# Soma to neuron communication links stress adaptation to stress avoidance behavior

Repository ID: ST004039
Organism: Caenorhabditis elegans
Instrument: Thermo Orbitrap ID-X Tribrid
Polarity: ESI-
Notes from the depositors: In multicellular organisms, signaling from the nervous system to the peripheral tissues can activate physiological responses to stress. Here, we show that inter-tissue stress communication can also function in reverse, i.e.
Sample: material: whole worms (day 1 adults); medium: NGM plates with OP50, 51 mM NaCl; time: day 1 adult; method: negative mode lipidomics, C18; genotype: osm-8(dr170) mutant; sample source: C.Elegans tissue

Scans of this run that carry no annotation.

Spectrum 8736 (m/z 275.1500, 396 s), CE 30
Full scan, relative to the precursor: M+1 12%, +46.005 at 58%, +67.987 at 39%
(275.153 1000)
(59.014 706)
(143.072 396)
(99.045 362)

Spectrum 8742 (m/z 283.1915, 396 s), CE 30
(283.264 1000)
(283.198 9)
(283.347 7)

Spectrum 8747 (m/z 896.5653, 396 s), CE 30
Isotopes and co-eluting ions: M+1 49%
(281.249 1000)
(315.199 349)
(224.069 277)
(506.325 187)
(462.265 174)
(453.785 160)
(604.466 157)
(297.005 154)
(293.358 135)

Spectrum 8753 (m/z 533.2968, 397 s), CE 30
(87.009 1000)
(59.014 928)
(99.045 830)
(201.007 701)

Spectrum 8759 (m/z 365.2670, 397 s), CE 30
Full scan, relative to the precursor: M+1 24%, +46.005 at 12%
(283.265 1000)
(365.269 152)
(59.014 92)
(89.970 60)

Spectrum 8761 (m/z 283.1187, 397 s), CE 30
(283.264 1000)
(283.198 11)
(282.255 9)
(283.346 6)

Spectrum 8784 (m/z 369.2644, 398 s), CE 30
(59.014 1000)
(130.738 622)
(101.350 590)
(283.692 585)
(67.534 529)

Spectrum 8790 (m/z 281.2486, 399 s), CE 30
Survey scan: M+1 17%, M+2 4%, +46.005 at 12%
(281.249 1000)
(237.186 8)

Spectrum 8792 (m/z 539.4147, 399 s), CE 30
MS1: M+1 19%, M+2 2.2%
(99.009 1000)
(100.012 139)

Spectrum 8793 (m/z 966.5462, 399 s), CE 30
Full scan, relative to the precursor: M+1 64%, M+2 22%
(141.017 1000)
(301.218 55)
(540.448 25)
(612.289 24)
(801.297 21)
(105.925 20)

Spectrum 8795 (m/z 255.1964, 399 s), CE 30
(255.233 1000)
(255.197 116)
(255.260 14)
(255.124 12)
(255.161 9)

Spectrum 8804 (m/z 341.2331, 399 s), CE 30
(59.014 1000)
(341.231 727)
(65.038 344)

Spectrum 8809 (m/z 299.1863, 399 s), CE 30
(299.190 1000)
(59.014 964)
(87.009 559)
(217.004 543)
(57.035 411)
(175.159 328)
(54.068 302)
(112.846 296)
(83.981 271)

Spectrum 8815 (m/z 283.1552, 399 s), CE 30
(283.264 1000)
(283.198 9)
(283.346 7)

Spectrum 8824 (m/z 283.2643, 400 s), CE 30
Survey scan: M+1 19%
(283.264 1000)
(99.045 5)

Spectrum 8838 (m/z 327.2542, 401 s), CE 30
(327.256 1000)
(59.014 382)
(102.631 196)
(61.423 190)
(231.574 173)
(133.458 160)
(224.556 157)
(69.150 142)

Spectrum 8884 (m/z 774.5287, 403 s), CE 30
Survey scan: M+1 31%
(281.250 1000)
(295.229 641)
(392.743 378)
(311.227 360)
(465.968 333)
(409.916 328)

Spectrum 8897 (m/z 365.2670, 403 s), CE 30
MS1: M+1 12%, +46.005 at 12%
(283.264 1000)
(365.268 214)
(59.014 117)
(51.965 109)

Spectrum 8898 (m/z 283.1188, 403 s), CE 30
(83.050 1000)

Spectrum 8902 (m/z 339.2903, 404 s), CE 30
(339.286 1000)
(59.014 133)
(330.858 119)

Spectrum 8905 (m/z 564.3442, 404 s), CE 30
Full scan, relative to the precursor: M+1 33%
(61.988 1000)
(429.243 920)
(75.582 786)
(146.050 726)
(282.651 720)
(106.604 697)

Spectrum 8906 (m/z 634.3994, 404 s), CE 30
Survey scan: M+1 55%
(99.009 1000)
(336.149 154)
(296.910 149)
(157.086 112)

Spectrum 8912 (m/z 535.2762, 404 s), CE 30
(483.469 1000)
(59.014 952)
(99.046 915)
(66.069 744)

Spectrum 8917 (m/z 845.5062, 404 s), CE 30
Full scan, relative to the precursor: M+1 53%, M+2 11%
(295.229 1000)
(771.538 666)
(296.233 577)
(267.234 407)
(425.445 270)

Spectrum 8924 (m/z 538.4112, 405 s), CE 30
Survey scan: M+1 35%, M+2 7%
(99.009 1000)

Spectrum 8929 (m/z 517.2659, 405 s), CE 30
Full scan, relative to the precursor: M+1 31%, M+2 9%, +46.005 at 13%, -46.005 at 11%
(159.085 1000)
(91.022 56)
(59.014 52)
(361.039 32)
(264.039 27)

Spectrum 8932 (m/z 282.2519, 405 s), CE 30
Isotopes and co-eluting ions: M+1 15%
(282.252 1000)
(63.922 77)
(111.978 71)
(221.854 69)

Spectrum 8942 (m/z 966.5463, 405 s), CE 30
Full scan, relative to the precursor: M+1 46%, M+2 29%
(141.017 1000)
(114.841 87)

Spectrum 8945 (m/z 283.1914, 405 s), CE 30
(201.027 1000)

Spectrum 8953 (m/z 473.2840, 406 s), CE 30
(473.282 1000)
(59.014 422)
(307.348 89)
(168.962 89)
(80.007 86)
(110.007 79)
(144.996 79)

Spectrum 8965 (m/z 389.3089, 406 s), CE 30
(59.014 1000)
(254.146 68)
(78.777 65)
(117.601 62)
(54.670 52)

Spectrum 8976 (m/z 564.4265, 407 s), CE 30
(99.009 1000)
(346.177 709)
(85.005 689)

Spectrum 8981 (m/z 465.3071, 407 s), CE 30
(59.014 1000)
(61.988 367)
(74.071 322)
(87.009 320)
(408.694 317)
(236.103 280)

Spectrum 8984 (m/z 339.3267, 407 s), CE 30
(339.329 1000)
(130.502 161)
(119.052 159)
(57.337 147)

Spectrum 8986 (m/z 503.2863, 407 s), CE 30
(59.014 1000)
(61.988 445)
(151.163 373)
(351.411 346)
(220.142 318)
(216.120 314)

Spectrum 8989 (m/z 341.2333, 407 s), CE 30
(59.014 1000)
(341.231 793)
(249.636 412)
(112.986 373)
(53.678 360)

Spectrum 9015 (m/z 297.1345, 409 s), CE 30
(297.281 1000)
(297.243 355)
(297.204 28)
(297.210 22)

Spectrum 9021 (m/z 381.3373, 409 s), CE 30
(217.004 1000)
(181.877 391)
(60.022 391)
(63.022 364)

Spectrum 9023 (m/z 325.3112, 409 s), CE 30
(325.314 1000)
(167.778 205)
(256.451 198)
(75.388 162)

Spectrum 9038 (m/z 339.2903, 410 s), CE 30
(158.292 1000)

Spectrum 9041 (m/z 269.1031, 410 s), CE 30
(232.735 1000)

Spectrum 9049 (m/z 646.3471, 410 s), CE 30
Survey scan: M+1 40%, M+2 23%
(564.344 1000)
(232.414 138)
(69.900 123)
(84.722 115)
(124.879 109)

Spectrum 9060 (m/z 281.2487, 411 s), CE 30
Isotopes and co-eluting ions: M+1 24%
(281.249 1000)
(281.183 11)
(281.331 8)
(281.141 7)
(281.165 5)

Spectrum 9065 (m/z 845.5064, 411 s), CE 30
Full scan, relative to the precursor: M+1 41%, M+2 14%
(142.946 1000)
(797.120 930)
(525.173 846)
(224.879 768)

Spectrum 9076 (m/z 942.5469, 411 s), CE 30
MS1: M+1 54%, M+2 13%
(141.017 1000)
(738.015 67)
(261.528 66)

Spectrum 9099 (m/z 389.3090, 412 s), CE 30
(59.014 1000)
(101.045 65)
(87.009 63)
(218.173 62)

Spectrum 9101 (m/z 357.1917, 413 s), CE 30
(59.014 1000)
(357.188 509)
(97.066 360)
(189.244 354)
(87.009 347)
(193.193 328)
(115.022 315)
(134.823 310)

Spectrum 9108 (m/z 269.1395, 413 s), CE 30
(57.034 1000)
(231.227 779)

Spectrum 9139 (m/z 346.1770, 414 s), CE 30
(59.014 1000)
(346.175 595)
(142.865 252)
(87.916 241)
(59.927 226)

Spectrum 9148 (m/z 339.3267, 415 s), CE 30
(339.330 1000)
(312.453 207)
(55.305 200)
(250.331 197)

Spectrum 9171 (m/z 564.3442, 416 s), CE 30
(504.218 1000)
(564.347 776)
(61.988 375)
(505.218 208)
(80.922 155)
